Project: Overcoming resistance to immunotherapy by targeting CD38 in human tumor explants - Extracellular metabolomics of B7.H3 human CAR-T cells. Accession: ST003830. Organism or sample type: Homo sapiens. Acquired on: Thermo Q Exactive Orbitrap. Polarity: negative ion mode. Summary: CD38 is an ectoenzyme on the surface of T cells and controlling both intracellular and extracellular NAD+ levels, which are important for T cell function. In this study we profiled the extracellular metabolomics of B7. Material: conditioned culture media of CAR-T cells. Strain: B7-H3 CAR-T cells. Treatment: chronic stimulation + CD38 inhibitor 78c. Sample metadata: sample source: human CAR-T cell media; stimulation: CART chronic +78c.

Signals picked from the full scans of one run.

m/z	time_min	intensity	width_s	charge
136.101	5.54	6.3e5	19	-
324.092	5.54	3.6e5	14	-
216.056	5.54	3.2e5	24	-
173.957	5.54	2.9e5	13	-
130.127	5.56	1.2e6	10	-
340.051	5.56	2.7e5	18	-
289.985	5.56	2.7e5	17	-
130.095	5.58	1.3e6	17	-
130.099	5.58	6.5e5	11	-
188.077	5.58	3.5e5	14	-
130.070	5.60	5.8e5	18	-
327.996	5.60	2.7e5	17	-
171.139	5.60	2.6e5	31	-
187.048	5.62	2.5e6	13	-
187.031	5.62	8.5e5	42	-
357.046	5.62	4.2e5	22	-
181.061	5.62	2.7e5	6	-
115.020	5.64	2.5e6	13	-
89.047	5.64	8.4e5	14	-
201.057	5.66	2.1e6	32	-
229.035	5.66	2.7e5	14	-
233.083	5.68	7.4e5	11	-
200.061	5.68	5.2e5	32	-
116.035	5.70	5.4e5	23	-
187.048	5.72	2.8e6	15	-
154.947	5.73	9.8e5	41	-
232.924	5.73	8.4e5	9	-
148.991	5.73	5.9e5	7	-
187.110	5.73	4.0e5	28	-
173.957	5.73	3.5e5	17	-
114.019	5.73	3.3e5	54	-
194.939	5.73	2.8e5	9	-
198.954	5.75	4.0e5	50	-
333.091	5.77	1.0e6	17	-
186.054	5.77	6.2e5	10	-
145.052	5.77	5.8e5	11	-
186.052	5.77	5.3e5	7	-
131.036	5.77	3.9e5	9	-
186.975	5.77	3.7e5	18	-
157.051	5.77	3.1e5	13	-
353.049	5.81	4.4e5	9	-
187.055	5.81	3.6e5	8	-
89.029	5.83	5.8e5	13	-
187.035	5.87	1.8e6	20	-
89.047	5.87	7.2e5	13	-
130.127	5.87	7.1e5	24	-
89.015	5.87	6.8e5	8	-
256.046	5.87	4.9e5	8	-
94.982	5.87	2.9e5	8	-
187.012	5.87	2.7e5	13	-
89.022	5.89	2.8e6	20	-
133.031	5.89	9.2e5	42	-
89.001	5.89	6.2e5	6	-
110.036	5.89	2.7e5	33	-
261.078	5.91	8.3e5	17	-
231.048	5.91	8.2e5	17	-
130.126	5.91	7.7e5	14	-
198.040	5.91	7.7e5	24	-
348.953	5.91	7.2e5	18	-
170.080	5.91	6.2e5	16	-
256.028	5.91	4.6e5	13	-
289.985	5.91	4.6e5	18	-
372.971	5.91	3.7e5	24	-
132.094	5.93	1.1e6	19	-
271.975	5.93	6.8e5	25	-
272.972	5.93	5.8e5	24	-
245.066	5.93	4.5e5	21	-
307.056	5.93	4.2e5	24	-
194.906	5.93	4.1e5	10	-
246.033	5.93	4.1e5	15	-
242.101	5.93	3.3e5	15	-
301.056	5.93	3.2e5	13	-
140.035	5.93	2.9e5	22	-
324.092	5.93	2.7e5	14	-
347.956	5.93	2.6e5	11	-
243.067	5.94	8.4e5	16	-
130.070	5.94	6.1e5	13	-
258.920	5.94	5.0e5	50	-
230.052	5.94	4.0e5	24	-
215.067	5.94	2.8e5	16	-
366.963	5.96	8.4e5	19	-
237.005	5.96	6.9e5	22	-
154.051	5.96	4.8e5	53	-
151.061	5.96	3.6e5	54	-
290.982	5.96	3.0e5	30	-
176.028	5.96	2.9e5	15	-
255.062	5.96	2.8e5	29	-
293.997	5.96	2.6e5	10	-
245.030	5.98	2.7e6	37	-
131.084	5.98	2.1e6	21	-
269.979	5.98	1.8e6	22	-
116.071	5.98	1.8e6	17	-
191.019	5.98	1.3e6	44	-
294.993	5.98	9.0e5	21	-
287.989	5.98	9.0e5	22	-
246.066	5.98	7.7e5	40	-
267.073	5.98	5.4e5	19	-
344.976	5.98	4.5e5	21	-
212.056	5.98	3.7e5	9	-
236.008	5.98	3.7e5	7	-
